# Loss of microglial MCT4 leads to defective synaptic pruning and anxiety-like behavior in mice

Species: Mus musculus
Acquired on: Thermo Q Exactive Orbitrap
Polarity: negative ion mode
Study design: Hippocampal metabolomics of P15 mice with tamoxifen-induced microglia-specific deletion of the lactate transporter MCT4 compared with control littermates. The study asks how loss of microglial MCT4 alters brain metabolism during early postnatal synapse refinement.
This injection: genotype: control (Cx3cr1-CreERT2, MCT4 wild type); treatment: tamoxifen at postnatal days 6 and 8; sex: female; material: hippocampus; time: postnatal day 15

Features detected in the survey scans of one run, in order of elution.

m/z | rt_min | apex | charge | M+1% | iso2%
200.020 | 3.46 | 6.3e3 | - | - | -
108.032 | 3.46 | 6.1e3 | - | - | -
128.011 | 3.47 | 3.0e4 | - | - | -
194.046 | 3.47 | 1.5e4 | - | - | -
236.069 | 3.47 | 9.7e3 | - | - | -
118.014 | 3.47 | 8.1e3 | - | - | -
122.071 | 3.47 | 6.8e3 | - | - | -
214.036 | 3.47 | 6.6e3 | - | - | -
117.027 | 3.47 | 6.6e3 | - | - | -
253.120 | 3.47 | 6.3e3 | - | - | -
212.978 | 3.48 | 2.0e4 | - | - | -
379.252 | 3.48 | 9.4e4 | 1 | 22 | -
319.240 | 3.48 | 6.3e4 | - | - | -
329.270 | 3.48 | 4.7e4 | - | - | -
757.656 | 3.48 | 2.1e4 | 1 | 56 | -
109.014 | 3.48 | 9.5e3 | - | - | -
111.007 | 3.48 | 6.4e3 | - | - | -
445.371 | 3.49 | 5.5e4 | 1 | 32 | -
321.238 | 3.49 | 2.0e4 | - | - | -
589.468 | 3.49 | 1.2e4 | - | - | -
523.349 | 3.49 | 1.0e4 | - | - | -
148.070 | 3.49 | 8.5e3 | - | - | -
187.097 | 3.49 | 7.8e3 | - | - | -
701.539 | 3.49 | 6.8e3 | - | - | -
298.156 | 3.49 | 6.8e3 | - | - | -
325.184 | 3.50 | 9.0e4 | - | - | -
569.328 | 3.50 | 1.5e4 | - | - | -
176.093 | 3.50 | 1.0e4 | - | - | -
78.917 | 3.50 | 8.5e3 | - | - | -
97.064 | 3.50 | 7.8e3 | - | - | -
485.271 | 3.50 | 7.5e3 | - | - | -
99.044 | 3.50 | 7.5e3 | - | - | -
239.092 | 3.50 | 7.1e3 | - | - | -
241.108 | 3.50 | 5.4e3 | - | - | -
341.174 | 3.50 | 9.3e4 | - | - | -
677.549 | 3.50 | 7.1e4 | 1 | 55 | 49
121.028 | 3.50 | 5.5e4 | - | - | -
160.910 | 3.50 | 5.0e4 | - | - | -
225.089 | 3.50 | 4.2e4 | - | - | -
180.033 | 3.50 | 4.1e4 | - | - | -
343.170 | 3.50 | 3.4e4 | - | - | -
135.970 | 3.50 | 3.1e4 | - | - | -
168.988 | 3.50 | 3.1e4 | - | - | -
177.077 | 3.50 | 2.5e4 | - | - | -
202.072 | 3.50 | 2.4e4 | - | - | -
162.077 | 3.50 | 2.1e4 | - | - | -
187.073 | 3.50 | 2.0e4 | - | - | -
116.923 | 3.50 | 1.6e4 | - | - | -
639.575 | 3.50 | 1.3e4 | - | - | -
755.526 | 3.50 | 1.2e4 | - | - | -
152.001 | 3.50 | 1.0e4 | - | - | -
237.098 | 3.50 | 9.3e3 | - | - | -
641.570 | 3.50 | 9.1e3 | - | - | -
547.422 | 3.50 | 7.8e3 | - | - | -
111.055 | 3.50 | 7.2e3 | - | - | -
279.233 | 3.50 | 7.1e3 | - | - | -
149.993 | 3.50 | 7.0e3 | - | - | -
242.985 | 3.50 | 6.5e3 | - | - | -
227.040 | 3.50 | 6.4e3 | - | - | -
97.003 | 3.55 | 1.0e5 | - | - | -
94.003 | 3.55 | 9.6e4 | - | - | -
102.008 | 3.55 | 8.6e4 | - | - | -
80.000 | 3.55 | 8.4e4 | - | - | -
65.997 | 3.55 | 6.8e4 | - | - | -
103.016 | 3.55 | 6.3e4 | - | - | -
107.011 | 3.55 | 6.3e4 | - | - | -
109.003 | 3.55 | 4.9e4 | - | - | -
93.019 | 3.55 | 3.1e4 | - | - | -
79.016 | 3.55 | 2.5e4 | - | - | -
85.003 | 3.55 | 2.2e4 | - | - | -
91.012 | 3.55 | 2.0e4 | - | - | -
125.034 | 3.55 | 1.8e4 | - | - | -
121.022 | 3.55 | 1.5e4 | - | - | -
139.025 | 3.55 | 1.4e4 | - | - | -
115.029 | 3.55 | 1.3e4 | - | - | -
117.027 | 3.55 | 1.3e4 | - | - | -
187.025 | 3.55 | 1.3e4 | - | - | -
135.038 | 3.55 | 1.2e4 | - | - | -
77.013 | 3.55 | 1.2e4 | - | - | -
160.038 | 3.55 | 1.2e4 | - | - | -
105.008 | 3.55 | 1.2e4 | - | - | -
92.032 | 3.55 | 1.1e4 | - | - | -
100.014 | 3.55 | 1.1e4 | - | - | -
204.052 | 3.55 | 1.1e4 | - | - | -
187.081 | 3.55 | 9.8e3 | - | - | -
92.013 | 3.55 | 9.1e3 | - | - | -
113.034 | 3.55 | 8.4e3 | - | - | -
255.100 | 3.55 | 7.6e3 | - | - | -
226.073 | 3.55 | 6.7e3 | - | - | -
279.111 | 3.55 | 6.4e3 | - | - | -
207.042 | 3.57 | 1.2e4 | - | - | -
133.027 | 3.57 | 1.0e4 | - | - | -
156.019 | 3.57 | 9.6e3 | - | - | -
176.045 | 3.57 | 9.1e3 | - | - | -
158.022 | 3.57 | 8.6e3 | - | - | -
172.038 | 3.57 | 7.4e3 | - | - | -
223.037 | 3.57 | 7.3e3 | - | - | -
128.011 | 3.58 | 2.9e4 | - | - | -
190.072 | 3.58 | 1.6e4 | - | - | -
129.019 | 3.58 | 9.5e3 | - | - | -
66.016 | 3.58 | 7.9e3 | - | - | -
180.032 | 3.58 | 2.0e4 | - | - | -
203.093 | 3.58 | 8.7e3 | - | - | -
189.088 | 3.58 | 6.3e3 | - | - | -
513.359 | 3.58 | 6.2e3 | - | - | -
409.311 | 3.59 | 2.0e4 | - | - | -
306.200 | 3.59 | 8.7e3 | - | - | -
536.406 | 3.59 | 7.1e3 | - | - | -
276.029 | 3.61 | 2.5e4 | - | - | -
279.029 | 3.61 | 1.3e4 | - | - | -
121.028 | 3.62 | 6.1e4 | - | - | -
118.917 | 3.62 | 2.7e4 | - | - | -
165.040 | 3.62 | 2.2e4 | - | - | -
393.296 | 3.62 | 1.3e4 | - | - | -
240.100 | 3.63 | 1.2e4 | - | - | -
112.987 | 3.63 | 1.1e4 | - | - | -
834.503 | 3.63 | 1.0e4 | - | - | -
369.257 | 3.63 | 8.6e3 | - | - | -
122.974 | 3.63 | 8.4e3 | - | - | -
254.116 | 3.63 | 8.1e3 | - | - | -
221.066 | 3.63 | 7.0e3 | - | - | -
451.324 | 3.63 | 6.4e3 | - | - | -
165.077 | 3.63 | 1.6e4 | - | - | -
680.549 | 3.63 | 1.4e4 | - | - | -
94.011 | 3.63 | 9.3e3 | - | - | -
166.061 | 3.63 | 6.1e3 | - | - | -
344.174 | 3.64 | 6.1e3 | - | - | -
155.022 | 3.65 | 1.1e4 | - | - | -
145.027 | 3.65 | 9.3e3 | - | - | -
216.052 | 3.65 | 7.7e3 | - | - | -
188.020 | 3.65 | 6.4e3 | - | - | -
172.051 | 3.66 | 1.1e4 | - | - | -
211.037 | 3.66 | 1.0e4 | - | - | -
142.022 | 3.66 | 9.0e3 | - | - | -
169.025 | 3.66 | 7.6e3 | - | - | -
239.068 | 3.66 | 7.5e3 | - | - | -
176.020 | 3.66 | 6.0e3 | - | - | -
147.019 | 3.66 | 5.6e3 | - | - | -
122.054 | 3.67 | 9.4e3 | - | - | -
106.044 | 3.68 | 1.3e4 | - | - | -
224.068 | 3.68 | 9.7e3 | - | - | -
228.088 | 3.68 | 9.3e3 | - | - | -
222.078 | 3.68 | 8.6e3 | - | - | -
200.020 | 3.68 | 7.1e3 | - | - | -
133.014 | 3.68 | 8.0e4 | - | - | -
158.046 | 3.68 | 7.7e4 | - | - | -
144.055 | 3.68 | 6.7e4 | - | - | -
144.019 | 3.68 | 6.5e4 | - | - | -
82.028 | 3.68 | 5.8e4 | - | - | -
198.078 | 3.68 | 5.8e4 | - | - | -
213.089 | 3.68 | 5.6e4 | - | - | -
142.040 | 3.68 | 5.4e4 | - | - | -
175.061 | 3.68 | 3.8e4 | - | - | -
200.093 | 3.68 | 3.7e4 | - | - | -
128.011 | 3.68 | 2.9e4 | - | - | -
116.923 | 3.68 | 2.7e4 | - | - | -
79.029 | 3.68 | 2.6e4 | - | - | -
184.025 | 3.68 | 2.4e4 | - | - | -
160.025 | 3.68 | 2.2e4 | - | - | -
213.052 | 3.68 | 2.1e4 | - | - | -
120.043 | 3.68 | 1.7e4 | - | - | -
176.057 | 3.68 | 1.6e4 | - | - | -
158.054 | 3.68 | 1.6e4 | - | - | -
221.057 | 3.68 | 1.6e4 | - | - | -
190.036 | 3.68 | 1.5e4 | - | - | -
119.043 | 3.68 | 1.5e4 | - | - | -
189.041 | 3.68 | 1.5e4 | - | - | -
229.084 | 3.68 | 1.4e4 | - | - | -
227.068 | 3.68 | 1.4e4 | - | - | -
199.036 | 3.68 | 1.3e4 | - | - | -
145.038 | 3.68 | 1.2e4 | - | - | -
251.105 | 3.68 | 1.1e4 | - | - | -
235.073 | 3.68 | 1.1e4 | - | - | -
243.099 | 3.68 | 1.0e4 | - | - | -
149.082 | 3.68 | 1.0e4 | - | - | -
192.031 | 3.68 | 1.0e4 | - | - | -
237.053 | 3.68 | 9.9e3 | - | - | -
170.010 | 3.68 | 9.9e3 | - | - | -
174.030 | 3.68 | 9.5e3 | - | - | -
201.052 | 3.68 | 9.3e3 | - | - | -
250.084 | 3.68 | 9.3e3 | - | - | -
223.037 | 3.68 | 9.3e3 | - | - | -
174.066 | 3.68 | 9.2e3 | - | - | -
214.036 | 3.68 | 8.9e3 | - | - | -
201.041 | 3.68 | 8.8e3 | - | - | -
214.109 | 3.68 | 8.1e3 | - | - | -
228.100 | 3.68 | 7.9e3 | - | - | -
108.032 | 3.68 | 7.8e3 | - | - | -
185.033 | 3.68 | 7.3e3 | - | - | -
230.104 | 3.68 | 7.1e3 | - | - | -
249.089 | 3.68 | 7.0e3 | - | - | -
536.407 | 3.68 | 6.9e3 | - | - | -
218.104 | 3.68 | 6.3e3 | - | - | -
105.008 | 3.69 | 1.4e4 | - | - | -
835.509 | 3.70 | 6.6e3 | - | - | -
99.924 | 3.72 | 2.2e4 | - | - | -
137.939 | 3.73 | 7.7e4 | - | - | -
248.080 | 3.73 | 3.9e4 | - | - | -
467.286 | 3.73 | 3.7e4 | 1 | 26 | -
158.870 | 3.73 | 3.6e4 | - | - | -
130.930 | 3.73 | 2.9e4 | - | - | -
97.064 | 3.73 | 2.4e4 | - | - | -
365.164 | 3.73 | 1.7e4 | - | - | -
132.928 | 3.73 | 1.4e4 | - | - | -
155.978 | 3.73 | 9.3e3 | - | - | -
231.087 | 3.74 | 8.3e4 | - | - | -
764.522 | 3.74 | 7.4e4 | 1 | 52 | -
762.507 | 3.74 | 7.3e4 | 1 | 38 | -
305.197 | 3.74 | 6.8e4 | - | - | -
87.007 | 3.74 | 6.7e4 | - | - | -
207.105 | 3.74 | 6.6e4 | - | - | -
814.538 | 3.74 | 5.7e4 | 1 | 54 | -
245.103 | 3.74 | 5.7e4 | - | - | -
277.051 | 3.74 | 5.1e4 | - | - | -
143.070 | 3.74 | 4.8e4 | - | - | -
738.508 | 3.74 | 4.6e4 | 1 | 44 | -
788.521 | 3.74 | 4.5e4 | 1 | 48 | -
201.076 | 3.74 | 4.5e4 | - | - | -
200.985 | 3.74 | 4.1e4 | - | - | -
687.577 | 3.74 | 3.4e4 | 1 | 51 | -
160.867 | 3.74 | 3.1e4 | - | - | -
217.853 | 3.74 | 2.8e4 | - | - | -
187.061 | 3.74 | 2.7e4 | - | - | -
257.103 | 3.74 | 2.7e4 | - | - | -
213.076 | 3.74 | 2.4e4 | - | - | -
227.092 | 3.74 | 2.4e4 | - | - | -
273.098 | 3.74 | 2.3e4 | - | - | -
838.539 | 3.74 | 2.1e4 | - | - | -
231.123 | 3.74 | 2.0e4 | - | - | -
315.144 | 3.74 | 1.9e4 | - | - | -
243.087 | 3.74 | 1.9e4 | - | - | -
125.059 | 3.74 | 1.8e4 | - | - | -
259.082 | 3.74 | 1.8e4 | - | - | -
453.270 | 3.74 | 1.7e4 | - | - | -
112.014 | 3.74 | 1.7e4 | - | - | -
287.113 | 3.74 | 1.6e4 | - | - | -
99.044 | 3.74 | 1.6e4 | - | - | -
289.129 | 3.74 | 1.5e4 | - | - | -
794.547 | 3.74 | 1.4e4 | - | - | -
229.071 | 3.74 | 1.4e4 | - | - | -
111.007 | 3.74 | 1.4e4 | - | - | -
199.061 | 3.74 | 1.4e4 | - | - | -
882.527 | 3.74 | 1.3e4 | - | - | -
299.113 | 3.74 | 1.2e4 | - | - | -
215.055 | 3.74 | 1.2e4 | - | - | -
139.075 | 3.74 | 1.2e4 | - | - | -
317.124 | 3.74 | 1.2e4 | - | - | -
579.357 | 3.74 | 1.1e4 | - | - | -
407.265 | 3.74 | 1.0e4 | - | - | -
241.217 | 3.74 | 8.2e3 | - | - | -
547.421 | 3.74 | 7.1e3 | - | - | -
215.092 | 3.75 | 8.6e4 | - | - | -
92.926 | 3.75 | 6.8e4 | - | - | -
285.083 | 3.75 | 4.8e4 | - | - | -
818.591 | 3.75 | 4.8e4 | 1 | 48 | -
94.924 | 3.75 | 4.5e4 | - | - | -
242.985 | 3.75 | 3.6e4 | - | - | -
844.605 | 3.75 | 3.4e4 | - | - | -
229.107 | 3.75 | 3.2e4 | - | - | -
790.561 | 3.75 | 3.1e4 | - | - | -
804.574 | 3.75 | 2.6e4 | - | - | -
271.119 | 3.75 | 2.2e4 | - | - | -
241.108 | 3.75 | 1.9e4 | - | - | -
301.129 | 3.75 | 1.8e4 | - | - | -
776.543 | 3.75 | 1.8e4 | - | - | -
568.361 | 3.75 | 1.7e4 | - | - | -
540.330 | 3.75 | 1.7e4 | - | - | -
285.134 | 3.75 | 1.6e4 | - | - | -
816.576 | 3.75 | 1.5e4 | - | - | -
830.590 | 3.75 | 1.5e4 | - | - | -
125.023 | 3.75 | 1.4e4 | - | - | -
329.160 | 3.75 | 1.3e4 | - | - | -
776.580 | 3.75 | 1.3e4 | - | - | -
169.086 | 3.75 | 1.2e4 | - | - | -
331.139 | 3.75 | 1.2e4 | - | - | -
219.175 | 3.75 | 1.0e4 | - | - | -
299.149 | 3.75 | 1.0e4 | - | - | -
359.171 | 3.75 | 1.0e4 | - | - | -
411.169 | 3.75 | 9.9e3 | - | - | -
345.155 | 3.75 | 8.7e3 | - | - | -
162.841 | 3.75 | 7.2e4 | - | - | -
102.955 | 3.75 | 6.6e4 | - | - | -
164.838 | 3.75 | 6.3e4 | - | - | -
130.956 | 3.75 | 4.8e4 | - | - | -
259.118 | 3.75 | 4.1e4 | - | - | -
199.097 | 3.75 | 2.9e4 | - | - | -
137.034 | 3.75 | 2.9e4 | - | - | -
166.834 | 3.75 | 2.8e4 | - | - | -
273.134 | 3.75 | 2.6e4 | - | - | -
243.123 | 3.75 | 2.5e4 | - | - | -
185.082 | 3.75 | 2.5e4 | - | - | -
580.361 | 3.75 | 2.4e4 | - | - | -
555.349 | 3.75 | 1.6e4 | - | - | -
155.107 | 3.75 | 1.2e4 | - | - | -
197.082 | 3.75 | 1.2e4 | - | - | -
129.054 | 3.76 | 1.1e5 | - | - | -
192.958 | 3.76 | 8.7e4 | - | - | -
99.924 | 3.76 | 8.5e4 | - | - | -
222.955 | 3.76 | 8.3e4 | - | - | -
132.866 | 3.76 | 7.9e4 | - | - | -
271.940 | 3.76 | 7.6e4 | - | - | -
130.943 | 3.76 | 7.0e4 | - | - | -
168.988 | 3.76 | 6.9e4 | - | - | -
71.012 | 3.76 | 6.2e4 | - | - | -
212.926 | 3.76 | 5.5e4 | - | - | -
103.039 | 3.76 | 4.2e4 | - | - | -
212.978 | 3.76 | 4.2e4 | - | - | -
142.974 | 3.76 | 4.0e4 | - | - | -
112.986 | 3.76 | 3.9e4 | - | - | -
105.959 | 3.76 | 3.6e4 | - | - | -
136.862 | 3.76 | 2.2e4 | - | - | -
257.139 | 3.76 | 2.2e4 | - | - | -
122.071 | 3.76 | 2.1e4 | - | - | -
137.023 | 3.76 | 1.9e4 | - | - | -
255.087 | 3.76 | 1.6e4 | - | - | -
131.070 | 3.76 | 1.6e4 | - | - | -
301.165 | 3.76 | 1.0e4 | - | - | -
129.018 | 3.77 | 8.5e4 | - | - | -
243.160 | 3.77 | 8.5e4 | - | - | -
120.921 | 3.77 | 7.3e4 | - | - | -
171.102 | 3.77 | 6.8e4 | - | - | -
215.128 | 3.77 | 6.1e4 | - | - | -
174.991 | 3.77 | 5.9e4 | - | - | -
229.144 | 3.77 | 5.4e4 | - | - | -
212.834 | 3.77 | 5.2e4 | - | - | -
161.912 | 3.77 | 3.8e4 | - | - | -
85.028 | 3.77 | 3.4e4 | - | - | -
241.144 | 3.77 | 3.4e4 | - | - | -
142.978 | 3.77 | 2.7e4 | - | - | -
160.976 | 3.77 | 2.0e4 | - | - | -
315.181 | 3.77 | 1.9e4 | - | - | -
100.002 | 3.77 | 1.8e4 | - | - | -
149.943 | 3.77 | 1.5e4 | - | - | -
83.049 | 3.77 | 1.4e4 | - | - | -
440.812 | 3.77 | 9.3e4 | - | - | -
384.838 | 3.77 | 9.0e4 | - | - | -
324.871 | 3.77 | 8.1e4 | - | - | -
75.007 | 3.77 | 7.8e4 | - | - | -
214.921 | 3.77 | 7.6e4 | - | - | -
420.805 | 3.77 | 6.6e4 | - | - | -
265.148 | 3.77 | 5.7e4 | - | - | -
522.782 | 3.77 | 5.6e4 | - | - | -
383.875 | 3.77 | 5.6e4 | - | - | -
226.943 | 3.77 | 5.1e4 | - | - | -
281.866 | 3.77 | 4.9e4 | - | - | -
582.377 | 3.77 | 4.5e4 | 1 | 31 | -
286.910 | 3.77 | 3.7e4 | - | - | -
147.945 | 3.77 | 3.5e4 | - | - | -
356.857 | 3.77 | 3.0e4 | - | - | -
72.992 | 3.77 | 2.9e4 | - | - | -
171.019 | 3.77 | 2.5e4 | - | - | -
138.969 | 3.77 | 2.2e4 | - | - | -
185.117 | 3.77 | 2.2e4 | - | - | -
761.580 | 3.77 | 1.9e4 | - | - | -
474.792 | 3.78 | 9.2e4 | - | - | -
181.939 | 3.78 | 9.0e4 | - | - | -
476.788 | 3.78 | 8.9e4 | - | - | -
99.970 | 3.78 | 8.8e4 | - | - | -
160.934 | 3.78 | 8.2e4 | - | - | -
182.936 | 3.78 | 7.6e4 | - | - | -
164.888 | 3.78 | 7.1e4 | - | - | -
516.793 | 3.78 | 6.6e4 | - | - | -
442.809 | 3.78 | 6.4e4 | - | - | -
460.820 | 3.78 | 6.2e4 | - | - | -
518.789 | 3.78 | 5.9e4 | - | - | -
554.346 | 3.78 | 5.8e4 | - | - | -
284.914 | 3.78 | 5.4e4 | - | - | -
204.928 | 3.78 | 5.3e4 | - | - | -
161.888 | 3.78 | 5.3e4 | - | - | -
100.967 | 3.78 | 4.6e4 | - | - | -
381.880 | 3.78 | 4.4e4 | - | - | -
520.786 | 3.78 | 4.4e4 | - | - | -
205.926 | 3.78 | 4.4e4 | - | - | -
144.976 | 3.78 | 3.9e4 | - | - | -
454.787 | 3.78 | 3.9e4 | - | - | -
458.824 | 3.78 | 3.6e4 | - | - | -
224.947 | 3.78 | 3.6e4 | - | - | -
194.927 | 3.78 | 3.5e4 | - | - | -
396.816 | 3.78 | 3.3e4 | - | - | -
498.783 | 3.78 | 3.3e4 | - | - | -
136.885 | 3.78 | 3.2e4 | - | - | -
78.964 | 3.78 | 3.1e4 | - | - | -
282.862 | 3.78 | 2.9e4 | - | - | -
296.891 | 3.78 | 2.7e4 | - | - | -
420.971 | 3.78 | 2.6e4 | - | - | -
303.902 | 3.78 | 2.5e4 | - | - | -
97.974 | 3.78 | 2.4e4 | - | - | -
243.902 | 3.78 | 2.3e4 | - | - | -
329.288 | 3.78 | 2.3e4 | - | - | -
834.529 | 3.78 | 2.3e4 | - | - | -
624.315 | 3.78 | 2.3e4 | - | - | -
303.083 | 3.78 | 2.2e4 | - | - | -
88.039 | 3.78 | 2.1e4 | - | - | -
206.923 | 3.78 | 2.1e4 | - | - | -
115.932 | 3.78 | 2.0e4 | - | - | -
524.277 | 3.78 | 1.8e4 | - | - | -
143.914 | 3.78 | 1.7e4 | - | - | -
138.930 | 3.78 | 1.5e4 | - | - | -
136.884 | 3.78 | 1.4e4 | - | - | -
376.855 | 3.79 | 9.1e4 | 1 | 25 | -
